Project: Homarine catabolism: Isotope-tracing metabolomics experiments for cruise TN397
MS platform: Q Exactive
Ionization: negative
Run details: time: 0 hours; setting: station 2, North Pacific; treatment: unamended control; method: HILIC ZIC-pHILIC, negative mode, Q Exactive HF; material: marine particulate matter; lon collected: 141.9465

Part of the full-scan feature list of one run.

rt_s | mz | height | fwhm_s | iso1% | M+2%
134 | 93.0178 | 1.4e5 | 5 | - | -
134 | 133.0397 | 1.4e5 | 7 | - | -
134 | 216.0889 | 1.1e5 | 11 | - | -
134 | 200.0938 | 1.1e5 | 11 | - | -
134 | 202.0731 | 1.1e5 | 5 | - | -
134 | 61.0270 | 1.0e5 | 10 | - | -
134 | 174.0665 | 9.0e4 | 5 | - | -
134 | 123.0190 | 8.7e4 | 18 | - | -
134 | 204.0886 | 7.9e4 | 12 | - | -
134 | 188.0573 | 7.6e4 | 23 | - | -
134 | 93.0195 | 5.8e4 | 18 | - | -
134 | 176.0573 | 5.5e4 | 15 | - | -
135 | 127.0503 | 1.2e5 | 25 | - | -
135 | 141.0548 | 1.0e5 | 5 | - | -
135 | 61.0042 | 1.0e5 | 24 | - | -
135 | 156.9956 | 8.6e4 | 4 | - | -
135 | 191.0933 | 8.3e4 | 14 | - | -
136 | 201.1242 | 1.9e5 | 5 | - | -
136 | 195.0660 | 1.4e5 | 5 | - | -
136 | 199.0975 | 1.2e5 | 4 | - | -
137 | 187.0610 | 3.7e5 | 5 | - | -
137 | 208.1101 | 3.1e5 | 5 | - | -
137 | 111.0077 | 2.7e5 | 4 | - | -
137 | 117.0546 | 2.4e5 | 4 | - | -
137 | 173.0452 | 1.9e5 | 6 | - | -
137 | 143.0705 | 1.9e5 | 6 | - | -
137 | 201.0768 | 1.3e5 | 11 | - | -
137 | 314.0846 | 1.3e5 | 5 | - | -
137 | 99.0440 | 9.6e4 | 7 | - | -
137 | 231.1350 | 9.2e4 | 6 | - | -
137 | 187.0974 | 8.9e4 | 18 | - | -
137 | 158.0815 | 8.2e4 | 6 | - | -
137 | 143.0346 | 8.2e4 | 17 | - | -
137 | 125.0597 | 7.4e4 | 5 | - | -
137 | 125.0235 | 6.7e4 | 5 | - | -
137 | 108.0444 | 5.8e4 | 14 | - | -
137 | 127.0391 | 5.7e4 | 8 | - | -
138 | 357.0620 | 3.9e5 | 4 | - | -
138 | 186.1130 | 3.6e5 | 4 | - | -
138 | 221.0678 | 3.5e5 | 4 | - | -
